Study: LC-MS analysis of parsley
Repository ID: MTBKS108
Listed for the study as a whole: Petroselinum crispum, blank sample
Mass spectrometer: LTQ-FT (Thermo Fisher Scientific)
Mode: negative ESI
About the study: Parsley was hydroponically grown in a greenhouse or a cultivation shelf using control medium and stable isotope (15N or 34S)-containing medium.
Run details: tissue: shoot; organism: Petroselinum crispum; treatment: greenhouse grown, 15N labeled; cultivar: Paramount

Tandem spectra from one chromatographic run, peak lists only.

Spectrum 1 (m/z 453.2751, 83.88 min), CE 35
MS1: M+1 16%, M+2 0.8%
m/e;rel_int
256.2509;100.00
410.2895;3.74
197.0709;3.20

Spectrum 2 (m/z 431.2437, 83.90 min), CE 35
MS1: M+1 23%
m/e;rel_int
145.0169;100.00
145.9756;58.40
147.0587;15.70
387.1949;14.62
415.3464;4.72
286.2768;4.62
163.1074;4.53
285.2661;3.92
164.1507;3.81
397.2481;3.53
389.4036;3.37

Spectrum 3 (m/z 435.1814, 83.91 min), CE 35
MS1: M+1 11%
m/e;rel_int
391.1955;100.00

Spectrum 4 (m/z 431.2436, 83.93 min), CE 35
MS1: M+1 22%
m/e;rel_int
145.0068;100.00
145.9393;63.77
387.0679;11.33
147.0309;9.95
415.3030;7.84

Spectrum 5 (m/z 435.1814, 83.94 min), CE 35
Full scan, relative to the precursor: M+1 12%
m/e;rel_int
391.2159;100.00
333.0983;3.71

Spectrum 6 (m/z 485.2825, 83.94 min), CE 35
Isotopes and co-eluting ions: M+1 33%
m/e;rel_int
470.3360;100.00
471.3796;57.18
422.4360;41.02
430.2961;37.79
429.2492;34.57
280.2084;20.20
281.1108;19.78
469.5013;12.81
428.2387;12.35
468.2898;9.83
341.1854;8.44
414.3449;8.01
423.5030;7.91
456.4757;6.01
431.3836;4.89
382.1565;4.31
340.1237;3.82
421.4322;3.60

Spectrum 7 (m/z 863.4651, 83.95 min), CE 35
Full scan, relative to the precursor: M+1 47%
m/e;rel_int
323.2058;100.00
845.5827;84.18
305.2853;57.32
261.2834;32.96
277.3416;23.06
819.2145;14.59
842.9957;10.52
532.0548;7.03
687.3873;6.57
803.7793;5.53
482.3095;4.12
541.1259;4.07
337.3336;3.99
479.3594;3.84
541.7507;3.69
535.4689;3.54
828.4045;3.31
567.5695;3.27

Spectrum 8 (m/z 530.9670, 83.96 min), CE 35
m/e;rel_int
487.2311;100.00
485.3391;38.67
484.1710;15.88
486.5051;14.83
281.0967;9.16
494.0833;6.49
513.3942;5.85
432.4774;4.96
512.2408;4.89
331.0803;4.55
339.3655;3.21

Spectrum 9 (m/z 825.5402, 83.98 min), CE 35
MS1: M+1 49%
m/e;rel_int
766.4064;100.00
765.7166;13.18

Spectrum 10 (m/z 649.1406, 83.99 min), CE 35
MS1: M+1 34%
m/e;rel_int
605.2434;100.00

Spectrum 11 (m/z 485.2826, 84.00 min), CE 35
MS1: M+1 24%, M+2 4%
m/e;rel_int
470.3400;100.00
471.3294;45.48
422.4708;34.35
430.2968;27.15
429.3187;26.76
280.0255;23.89
469.1465;23.60
428.3058;15.27
281.2709;14.73
456.1605;8.65
423.3631;6.77
472.4126;6.68
414.2985;5.68
421.5086;4.77
282.1524;4.56
341.3141;4.11
413.2061;3.86
340.2700;3.65

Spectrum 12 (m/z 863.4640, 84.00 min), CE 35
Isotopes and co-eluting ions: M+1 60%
m/e;rel_int
845.3781;100.00
323.2799;83.64
261.1874;28.69
305.2898;16.32
801.6435;15.60
541.4476;14.98
423.3220;10.41
493.4761;8.14
784.8365;7.52
406.3403;6.15
767.1642;5.61
731.2289;5.37
292.9438;5.31
727.4250;4.36
819.5711;3.81
591.3508;3.80
322.1293;3.69
585.0053;3.41

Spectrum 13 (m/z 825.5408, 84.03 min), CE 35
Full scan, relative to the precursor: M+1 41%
m/e;rel_int
766.3287;100.00

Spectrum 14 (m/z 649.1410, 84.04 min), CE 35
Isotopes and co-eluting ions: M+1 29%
m/e;rel_int
605.1434;100.00
631.3425;4.65
467.9844;3.31
593.5856;3.10

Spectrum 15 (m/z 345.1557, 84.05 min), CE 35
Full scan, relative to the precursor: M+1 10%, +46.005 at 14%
m/e;rel_int
183.1138;100.00
161.0657;70.65
301.0932;16.64
143.0371;6.67
299.2561;5.41
101.1187;5.17
280.8944;4.83
267.0058;4.81
158.8528;4.21
285.2935;3.82
313.2610;3.74
311.3010;3.38

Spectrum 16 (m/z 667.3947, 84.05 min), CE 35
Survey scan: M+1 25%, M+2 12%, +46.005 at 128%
m/e;rel_int
231.1830;100.00
397.1190;79.83
453.3815;64.79
415.3400;49.19
649.5710;33.57
213.1243;28.00
485.5736;21.31
563.6616;17.97
607.4700;16.21
626.2239;15.06
648.5717;14.92
621.3151;14.43
333.2562;13.85
451.8213;13.33
349.2193;10.52
215.1046;9.68
435.4043;9.29
412.0463;9.24

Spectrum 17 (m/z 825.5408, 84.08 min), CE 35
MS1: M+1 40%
m/e;rel_int
765.4880;100.00

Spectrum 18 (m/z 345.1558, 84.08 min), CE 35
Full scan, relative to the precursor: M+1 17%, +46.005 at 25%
m/e;rel_int
183.1130;100.00
327.2433;61.28
160.9746;34.89
283.3037;8.76
326.2292;8.49
100.9962;7.43
280.9892;6.23
299.1513;5.87
243.0256;5.27
273.2576;4.85
301.2867;4.71
305.2221;4.52
254.9530;4.50
257.0826;3.62
147.0766;3.45
113.0624;3.01

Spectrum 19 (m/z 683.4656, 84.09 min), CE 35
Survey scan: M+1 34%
m/e;rel_int
277.2577;100.00
423.2947;29.52
253.2353;14.10
279.1380;13.87
639.8918;9.69
637.7341;9.53
427.3790;9.09
665.6096;8.69
395.4639;8.63
550.3619;6.92
471.2159;5.80
396.3167;5.47
659.3862;5.32
662.9563;5.27
541.5217;5.18
311.0466;5.16
636.9086;5.05
275.2882;4.54

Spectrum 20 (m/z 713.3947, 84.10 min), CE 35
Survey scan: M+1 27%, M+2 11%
m/e;rel_int
667.1205;100.00
695.2575;44.36
692.7112;23.35
577.2169;21.33
395.2134;20.36
459.3856;20.00
477.2413;17.80
622.7125;14.01
460.3129;13.92
279.1703;13.11
637.2395;11.70
621.3860;10.91
693.3755;9.77
677.0473;9.68
393.2242;9.66
617.2796;9.52
627.2890;9.24
264.8146;8.83

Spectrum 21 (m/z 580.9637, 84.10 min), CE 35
m/e;rel_int
331.1509;100.00
563.4924;71.78
281.1161;67.29
562.5196;64.36
381.0646;45.19
513.4623;42.04
549.3377;39.31
451.0443;37.79
434.0673;35.72
514.1357;31.74
439.3801;30.81
258.8456;25.37
168.8877;23.75
309.1948;23.58
537.7460;22.95
219.0666;20.35
535.1373;19.52
520.6236;19.42

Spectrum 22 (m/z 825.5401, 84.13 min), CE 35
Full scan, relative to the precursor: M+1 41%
m/e;rel_int
765.3391;100.00

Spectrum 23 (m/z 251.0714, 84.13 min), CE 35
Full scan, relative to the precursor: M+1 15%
m/e;rel_int
207.0653;100.00
232.9227;65.12
223.1522;48.72
208.2039;43.79
206.1709;37.12
222.0212;35.50
193.1713;24.88
235.1319;13.16
138.0564;12.38
117.1409;11.54
181.1981;9.87
191.2118;9.84
96.9009;9.05
189.2394;7.37

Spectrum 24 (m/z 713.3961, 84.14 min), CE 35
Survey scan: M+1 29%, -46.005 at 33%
m/e;rel_int
667.2327;100.00
460.1999;18.10
629.6199;16.89
281.1669;13.01
694.1676;12.82
477.2314;12.81
397.2382;10.22
280.2124;9.97
669.5048;9.56
693.1749;8.60
485.2812;8.34
521.3670;8.14
259.2494;7.75
479.3769;6.52
695.5058;6.28
583.1205;6.02
415.3680;5.82
499.3964;5.34

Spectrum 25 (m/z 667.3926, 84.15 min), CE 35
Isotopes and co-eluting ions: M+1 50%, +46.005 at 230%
m/e;rel_int
397.1201;100.00
453.4416;70.41
231.1065;66.99
648.9247;43.73
255.2470;33.20
414.9873;29.86
620.9344;25.49
649.6397;23.18
609.5729;20.34
583.2012;16.31
607.8261;15.12
435.2266;14.81
623.3665;11.98
459.5073;11.34
629.2855;11.32
429.2419;10.74
286.8856;9.00
314.1584;8.00

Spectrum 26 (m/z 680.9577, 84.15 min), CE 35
m/e;rel_int
636.3146;100.00
637.3552;61.91
420.1390;55.32
331.1111;40.31
533.2742;37.84
426.4872;35.25
520.5002;31.71
519.3724;31.05
381.1136;30.03
582.2457;28.39
475.3384;24.17
564.5746;23.51
480.8835;22.03
441.3081;20.23
253.2017;19.40
535.1995;19.01
641.2695;18.96
409.4609;18.33

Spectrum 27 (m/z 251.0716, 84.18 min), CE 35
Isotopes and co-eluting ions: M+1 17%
m/e;rel_int
207.2056;100.00
223.2622;86.64
204.9458;37.47
208.2041;21.53
232.9704;20.61
163.0894;19.58
177.0984;17.54
235.0474;15.96
224.2719;13.06
191.0854;12.02
179.0075;9.48
181.0534;9.01
193.1658;8.72
182.9284;8.62
230.9564;7.81
101.0324;7.43
236.0250;7.40
222.1778;7.08

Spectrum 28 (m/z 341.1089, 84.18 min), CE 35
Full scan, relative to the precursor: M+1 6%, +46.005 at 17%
m/e;rel_int
178.9884;100.00
323.3043;85.99
182.9648;53.32
183.9878;47.29
112.9429;31.76
297.3180;27.81
325.2088;27.22
279.2432;20.86
184.9900;19.41
161.0898;16.02
296.2862;13.40
305.2433;12.83
142.8702;12.11
198.9294;10.45
295.1658;9.56
118.8998;9.40
171.9911;6.40
255.1013;5.58

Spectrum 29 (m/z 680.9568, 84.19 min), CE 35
m/e;rel_int
636.0493;100.00
663.4194;37.33
634.6197;30.40
621.5922;29.81
431.0612;22.60
581.2358;21.03
607.2053;15.78
637.2779;15.61
638.3605;15.37
477.1473;15.00
280.8506;14.38
550.2367;13.35
578.7963;13.34
662.6079;13.34
590.0926;13.05
620.4703;12.56
519.2744;11.30
532.1040;11.29

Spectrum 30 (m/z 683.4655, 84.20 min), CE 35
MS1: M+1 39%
m/e;rel_int
277.2324;100.00
255.2713;58.89
665.0143;20.51
423.1380;19.86
279.0667;16.85
253.2414;13.65
647.8345;12.16
495.5822;10.39
619.7161;9.78
625.4977;8.17
469.2538;7.71
397.4662;7.35
291.2701;5.31
655.3461;5.08
373.1979;5.07
405.4518;4.90
277.9093;4.83
595.5586;4.77

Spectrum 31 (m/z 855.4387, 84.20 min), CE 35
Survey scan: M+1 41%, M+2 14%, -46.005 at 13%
m/e;rel_int
809.4139;100.00
790.8778;77.93
771.2376;70.51
795.5322;59.57
737.3502;57.76
811.3669;55.52
560.8681;45.19
765.3189;44.46
837.3182;43.92
819.5787;37.04
775.0032;36.77
793.7530;31.03
595.4410;28.47
503.3471;26.66
739.3453;26.39
547.1161;25.81
635.0801;24.80
768.3882;24.55

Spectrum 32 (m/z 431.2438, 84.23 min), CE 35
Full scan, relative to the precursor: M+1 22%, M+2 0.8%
m/e;rel_int
144.9951;100.00
285.2895;5.77
413.4840;4.52
163.1599;3.62

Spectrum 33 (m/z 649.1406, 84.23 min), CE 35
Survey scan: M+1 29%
m/e;rel_int
606.3300;100.00
631.5131;26.15
555.3370;19.63
588.0389;15.38
605.6486;14.39
503.2230;8.71
604.4076;6.43
620.1894;6.26
447.2750;6.05
339.2415;5.96
321.2061;5.87
396.0213;5.86
391.3181;5.35
300.3127;5.17
242.2003;4.92
431.8967;4.37
255.0337;4.14
602.3853;4.13

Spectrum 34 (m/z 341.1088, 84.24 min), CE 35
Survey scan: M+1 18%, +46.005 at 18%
m/e;rel_int
323.3206;100.00
178.9676;93.46
184.1595;44.63
297.0916;34.99
182.9973;30.98
325.1703;23.58
142.9391;16.93
185.0347;16.15
118.9820;13.81
322.1288;12.99
112.9406;12.56
295.1431;12.38
255.1281;11.58
281.1132;10.73
305.2247;8.82
161.0294;8.46
197.0591;7.10
131.0324;6.90

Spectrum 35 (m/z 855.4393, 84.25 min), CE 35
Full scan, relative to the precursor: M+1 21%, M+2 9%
m/e;rel_int
809.6517;100.00
808.9094;86.67
547.1245;76.61
719.4015;76.61
467.1782;54.93
837.3149;46.22
763.2280;40.43
737.5267;37.79
793.7786;32.52
577.3915;25.63
419.2460;24.58
575.3148;23.33
811.2101;20.53
820.8366;18.76
393.3728;18.05
573.2318;16.77
681.0816;15.23
767.5410;14.14

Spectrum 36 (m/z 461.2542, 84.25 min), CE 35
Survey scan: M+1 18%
m/e;rel_int
429.4023;100.00
175.0938;29.05
443.2917;15.60
361.2997;8.81
430.3790;8.17
160.0128;6.06
446.1642;5.87
445.2333;4.37
425.4123;4.24

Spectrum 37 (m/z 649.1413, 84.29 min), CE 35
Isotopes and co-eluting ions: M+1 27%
m/e;rel_int
606.2115;100.00
561.1497;6.23
470.2040;4.71
279.2323;4.68
591.4633;4.25
566.1817;4.14
588.7226;4.05
564.5812;4.02

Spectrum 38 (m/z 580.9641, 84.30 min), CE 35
m/e;rel_int
281.0795;100.00
381.0795;88.96
562.2096;73.83
521.5473;68.12
563.2956;56.40
537.4249;55.13
331.1479;48.78
536.5717;38.38
516.7778;37.30
392.8943;30.37
518.3994;28.42
544.1989;28.05
506.5409;26.73
453.4261;25.07
449.4520;23.47
534.9949;23.23
269.0033;21.13
477.1519;20.67

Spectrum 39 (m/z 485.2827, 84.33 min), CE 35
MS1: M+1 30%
m/e;rel_int
469.3214;100.00
470.3665;61.82
280.1482;53.03
421.3333;49.39
429.3676;43.24
428.2288;26.83
422.4646;15.52
413.1504;9.38
471.3984;8.56
281.2938;6.17
467.0750;5.27
455.3735;4.79
427.1322;4.54
386.2992;3.73
385.2222;3.61

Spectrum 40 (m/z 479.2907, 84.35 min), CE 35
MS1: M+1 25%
m/e;rel_int
281.2754;100.00

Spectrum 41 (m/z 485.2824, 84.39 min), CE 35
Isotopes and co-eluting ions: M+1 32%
m/e;rel_int
469.3173;100.00
470.3448;65.28
421.3736;45.19
280.1208;44.56
429.3579;38.38
428.3801;22.29
427.4837;11.61
281.2927;10.15
455.2622;6.96
471.3747;6.26
467.3850;5.53
413.2056;4.96
430.4690;4.92
425.3484;3.31
441.0694;3.27

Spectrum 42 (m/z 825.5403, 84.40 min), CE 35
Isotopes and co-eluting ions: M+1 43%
m/e;rel_int
767.5858;100.00
766.7048;30.86
762.7462;20.72
742.8471;10.05
720.9785;6.34
743.5847;4.76
651.4698;4.41
769.4721;3.58
765.3387;3.53
281.2448;3.18
809.4715;3.10

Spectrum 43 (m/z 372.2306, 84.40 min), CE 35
m/e;rel_int
354.3326;100.00
287.2400;31.37
167.0280;29.27
221.1917;23.63
149.1961;23.54
353.3451;16.94
328.1498;16.35
344.3715;14.10
309.7891;13.72
315.1913;9.70
356.1057;8.86
352.0971;6.73
298.3030;6.71
228.8882;6.51
234.2897;6.04
125.0661;5.53
341.3113;5.22
160.9580;4.24

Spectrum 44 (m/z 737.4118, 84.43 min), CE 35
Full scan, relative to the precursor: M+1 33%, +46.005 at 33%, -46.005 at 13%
m/e;rel_int
501.2487;100.00
519.4261;98.39
621.3682;96.44
719.4083;94.38
677.1772;28.86
483.5002;26.07
306.0932;21.75
595.1058;19.02
718.4390;14.42
515.5607;13.99
639.4296;12.94
615.3328;11.88
313.2754;11.36
419.3737;10.57
701.8669;10.55
608.5157;10.30
701.1909;9.87
309.1091;9.42

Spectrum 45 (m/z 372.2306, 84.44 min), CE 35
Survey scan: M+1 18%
m/e;rel_int
354.2971;100.00
166.9570;38.82
287.1670;16.66
149.0850;16.20
221.2381;11.38
344.2668;10.74
316.2375;8.91
307.2784;6.98
305.3075;6.90
297.3391;6.52
215.9200;6.45
356.3274;6.00
357.3853;5.85
310.0108;5.19
229.1531;4.47
330.3530;3.92
368.3070;3.63
336.1358;3.42

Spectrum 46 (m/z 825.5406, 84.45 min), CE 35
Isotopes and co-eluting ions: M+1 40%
m/e;rel_int
767.4768;100.00
766.7509;22.47
781.3249;9.26
762.9556;8.26
783.2989;6.37
809.4866;4.87
485.3697;4.32
724.4637;4.04

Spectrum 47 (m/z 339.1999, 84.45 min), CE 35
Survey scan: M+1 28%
m/e;rel_int
183.0257;100.00
321.2124;26.46
184.1169;11.06
169.9571;8.51
279.1198;7.73
295.2568;6.19
161.1570;5.69
239.1763;4.51
177.1317;4.38
197.1453;4.00

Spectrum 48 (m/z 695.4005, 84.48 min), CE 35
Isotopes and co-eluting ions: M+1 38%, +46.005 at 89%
m/e;rel_int
630.9315;100.00
501.1930;75.88
677.2160;42.26
463.3300;30.66
441.4691;29.64
415.3265;16.28
249.2866;13.71
537.3906;11.36
651.1104;6.18
635.4722;5.35
459.3698;4.88
636.4371;4.54
649.1400;4.53
651.7698;4.35
633.5410;4.22
445.5295;4.03
253.3163;3.90
658.7823;3.88

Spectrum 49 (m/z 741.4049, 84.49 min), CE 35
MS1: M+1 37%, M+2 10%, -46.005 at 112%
m/e;rel_int
279.1950;100.00
505.4295;89.79
605.2801;71.04
705.4216;58.40
309.2445;54.15
723.3745;48.32
328.1979;31.10
681.2397;31.10
253.1113;31.08
480.3492;26.42
670.4789;26.10
607.5920;25.93
695.2625;23.29
515.1416;23.12
463.0580;22.68
310.2065;20.58
659.0778;19.92
507.4320;17.83

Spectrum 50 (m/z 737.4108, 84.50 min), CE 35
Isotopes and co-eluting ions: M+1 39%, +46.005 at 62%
m/e;rel_int
621.4843;100.00
519.3455;71.48
501.2606;56.84
693.1823;54.88
719.1263;47.46
701.5463;37.04
483.4802;25.61
677.3224;23.32
639.3821;22.35
277.3431;21.92
278.8283;17.08
691.2726;11.39
716.9757;11.29
255.2212;11.02
652.0516;9.94
311.1975;8.65
609.1335;8.03
611.5645;7.46

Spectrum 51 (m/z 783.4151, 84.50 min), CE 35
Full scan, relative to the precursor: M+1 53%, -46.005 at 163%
m/e;rel_int
765.5125;100.00
762.8386;42.50
737.1635;39.06
749.3022;32.35
621.3967;23.90
237.1464;19.97
739.0167;16.27
379.9322;14.25
759.9200;13.43
503.3712;13.26
614.0425;13.23
689.4509;11.04
337.2043;10.60
719.2375;9.96
528.2145;9.86
755.6093;9.79
648.7762;9.74
643.1655;9.38

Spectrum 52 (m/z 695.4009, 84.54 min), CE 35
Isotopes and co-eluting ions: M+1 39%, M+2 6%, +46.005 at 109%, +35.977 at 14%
m/e;rel_int
630.9762;100.00
501.2657;34.01
677.3449;27.86
441.4239;27.27
463.3207;20.01
651.1776;15.16
249.2231;13.45
676.6254;8.73
227.1470;7.25
209.1763;7.05
445.0748;6.60
551.6756;4.20
659.4012;3.94
635.2700;3.82
545.1082;3.72
438.8720;3.58
487.3978;3.38

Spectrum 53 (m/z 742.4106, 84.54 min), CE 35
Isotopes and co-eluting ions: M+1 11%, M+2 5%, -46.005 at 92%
m/e;rel_int
412.3106;100.00
706.2364;81.20
696.6345;67.48
723.6481;53.47
285.1421;49.93
484.3743;36.79
505.4856;36.25
507.6098;31.32
697.9326;30.22
692.4880;26.20
548.8962;26.17
673.5198;25.71
612.0927;21.81
431.4987;20.80
722.3439;20.79
480.8038;20.09
695.5082;18.76
275.1057;18.75

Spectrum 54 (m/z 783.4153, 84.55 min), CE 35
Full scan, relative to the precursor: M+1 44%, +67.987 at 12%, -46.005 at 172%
m/e;rel_int
737.2984;100.00
749.6588;40.65
621.4731;32.03
765.6367;27.44
719.4346;24.32
747.2797;21.92
595.4995;21.15
639.3964;20.10
751.3880;16.06
529.4297;15.54
755.4085;13.93
654.9222;13.10
517.1965;12.93
711.4915;11.72
251.2764;10.66
702.7568;10.41
743.2849;10.28
379.2851;9.34

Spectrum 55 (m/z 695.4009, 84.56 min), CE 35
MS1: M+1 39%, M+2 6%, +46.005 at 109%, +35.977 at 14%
m/e;rel_int
502.2715;100.00
442.4176;99.56
441.4387;93.41
678.0454;81.20
446.4053;62.50
464.3340;59.96
631.9672;58.11
652.0975;47.12
678.7447;47.02
465.3192;41.53
501.1460;40.36
673.4929;39.58
415.4604;35.38
618.0412;34.59
209.2122;32.08
409.4127;31.47
472.9611;30.88
463.2727;29.91

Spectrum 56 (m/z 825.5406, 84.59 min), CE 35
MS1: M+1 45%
m/e;rel_int
766.5672;100.00
765.8914;12.05
765.0285;5.94

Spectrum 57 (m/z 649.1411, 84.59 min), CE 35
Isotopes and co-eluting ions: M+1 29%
m/e;rel_int
605.1912;100.00
631.3585;7.37
630.2814;5.86
589.3737;4.56
581.1209;3.78

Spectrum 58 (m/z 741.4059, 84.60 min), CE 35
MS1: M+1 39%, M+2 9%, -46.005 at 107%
m/e;rel_int
412.3309;100.00
719.9695;53.42
696.3232;48.80
703.7841;47.80
279.2327;41.26
724.0200;39.50
505.1979;38.33
724.6999;32.10
675.4478;31.42
677.7489;30.93
698.6703;30.76
664.4087;28.12
642.5707;27.95
594.4850;22.05
380.3746;21.41
422.0677;20.81
567.2992;20.15
514.3178;17.74

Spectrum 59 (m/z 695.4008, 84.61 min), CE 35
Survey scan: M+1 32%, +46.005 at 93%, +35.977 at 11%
m/e;rel_int
678.3490;100.00
677.6268;99.12
442.2774;77.20
441.3190;68.99
502.1202;53.32
538.3802;50.73
632.0461;45.17
249.2154;27.71
651.9702;26.39
636.1470;22.63
463.1937;21.66
464.2048;21.48
398.4595;20.56
501.4282;19.09
605.3637;19.07
415.4254;18.13
664.7289;15.41
457.4944;15.25

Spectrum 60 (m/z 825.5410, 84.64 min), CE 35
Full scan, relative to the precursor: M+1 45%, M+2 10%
m/e;rel_int
766.4612;100.00
765.1827;8.15

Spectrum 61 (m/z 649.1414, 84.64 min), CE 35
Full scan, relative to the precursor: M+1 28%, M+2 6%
m/e;rel_int
605.1328;100.00

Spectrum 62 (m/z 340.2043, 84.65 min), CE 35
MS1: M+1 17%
m/e;rel_int
182.9496;100.00
189.1657;69.68
322.2882;30.25
321.3010;24.19
183.9756;21.33
295.7710;17.69
297.0566;16.93
134.9592;16.91
184.9807;12.50
177.7854;9.25
324.9811;8.90
170.0706;8.11
239.0665;7.84
240.1222;7.24
198.9767;6.02
257.3094;5.42
241.2110;5.29
186.1606;5.14

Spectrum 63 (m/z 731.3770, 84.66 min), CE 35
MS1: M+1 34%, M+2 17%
m/e;rel_int
249.2804;100.00
695.3370;43.95
209.0213;36.91
677.2466;36.55
445.2390;33.94
269.0138;31.49
331.1430;29.35
401.0038;23.25
712.9998;22.01
495.2260;21.13
255.3098;18.54
382.0816;17.93
612.7072;17.87
265.1126;17.85
568.9650;17.57
684.9766;16.77
381.1447;15.86
581.6641;15.75

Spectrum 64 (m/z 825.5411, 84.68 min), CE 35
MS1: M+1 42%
m/e;rel_int
765.3506;100.00

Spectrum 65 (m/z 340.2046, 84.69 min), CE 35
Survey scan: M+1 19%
m/e;rel_int
182.9826;100.00
189.1788;67.29
321.3235;35.47
183.9849;26.44
322.3445;25.56
135.0058;21.95
297.2316;17.66
295.3690;14.81
184.8820;11.54
296.3400;9.44
325.0901;8.88
242.2939;8.77
136.1567;7.17
224.9401;6.81
275.1992;6.45
239.1823;5.66
243.1470;5.39
203.2476;4.50

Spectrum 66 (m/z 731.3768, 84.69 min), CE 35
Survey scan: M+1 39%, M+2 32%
m/e;rel_int
249.2834;100.00
703.6984;71.39
684.9421;64.45
431.0702;53.96
677.4789;50.49
415.1807;50.15
281.1041;48.61
707.5950;47.12
373.2178;42.19
209.1346;36.67
447.0916;36.43
380.9535;35.18
475.5183;34.40
495.3431;33.11
368.8771;32.35
468.8624;29.93
684.2413;27.03
445.1292;26.66

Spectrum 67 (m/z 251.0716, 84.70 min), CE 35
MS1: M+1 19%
m/e;rel_int
207.0899;100.00
223.2670;96.78
222.2506;82.17
233.2122;59.47
209.1876;49.29
205.8725;44.71
205.0925;19.06
169.0665;18.42
235.2489;16.20
96.9082;13.10
192.9818;11.62
181.1917;10.89
149.0604;9.50
138.0818;7.45
180.1290;7.43
162.8535;6.43
189.0736;5.91

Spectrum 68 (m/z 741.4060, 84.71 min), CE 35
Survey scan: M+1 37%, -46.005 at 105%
m/e;rel_int
507.3734;100.00
277.3158;18.27
255.2447;13.02
279.3141;12.23
413.4238;5.71
483.4516;4.30
505.4103;3.40

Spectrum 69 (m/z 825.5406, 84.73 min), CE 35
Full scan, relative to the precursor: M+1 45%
m/e;rel_int
765.3897;100.00

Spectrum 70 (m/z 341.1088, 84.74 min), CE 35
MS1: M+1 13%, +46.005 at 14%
m/e;rel_int
323.1393;100.00
178.9977;93.60
189.1353;39.65
297.2188;29.27
184.0623;23.28
113.0321;20.87
183.0540;20.09
143.0398;16.48
185.0324;14.40
242.3055;11.21
257.1324;11.07
160.9972;11.05
118.8859;10.47
134.8957;8.44
305.2296;8.09
244.2214;7.56
243.1524;7.40
295.3454;7.01

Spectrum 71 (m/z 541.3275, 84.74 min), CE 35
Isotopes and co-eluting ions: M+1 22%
m/e;rel_int
481.3574;100.00
522.5997;4.67
523.5045;4.40
255.2581;3.11

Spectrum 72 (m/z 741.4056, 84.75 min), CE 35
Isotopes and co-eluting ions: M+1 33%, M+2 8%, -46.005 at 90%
m/e;rel_int
507.3148;100.00
255.2930;17.72
279.2505;15.58
277.2373;13.60
413.2650;5.58
505.3628;4.46
415.3913;3.96
483.5056;3.49

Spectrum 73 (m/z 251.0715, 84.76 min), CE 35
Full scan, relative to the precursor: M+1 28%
m/e;rel_int
223.0976;100.00
233.1393;84.39
207.0576;69.96
208.0389;62.90
214.9648;60.14
163.1122;56.93
221.1955;55.19
192.9397;49.04
165.1108;45.62
208.8817;39.27
222.1406;22.92
236.0778;22.45
105.0581;17.54
193.8967;16.57
188.9828;15.90
232.2644;11.85
249.1407;11.65
167.0021;11.08

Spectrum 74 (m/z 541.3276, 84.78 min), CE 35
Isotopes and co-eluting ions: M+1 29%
m/e;rel_int
481.3686;100.00
523.2469;9.84
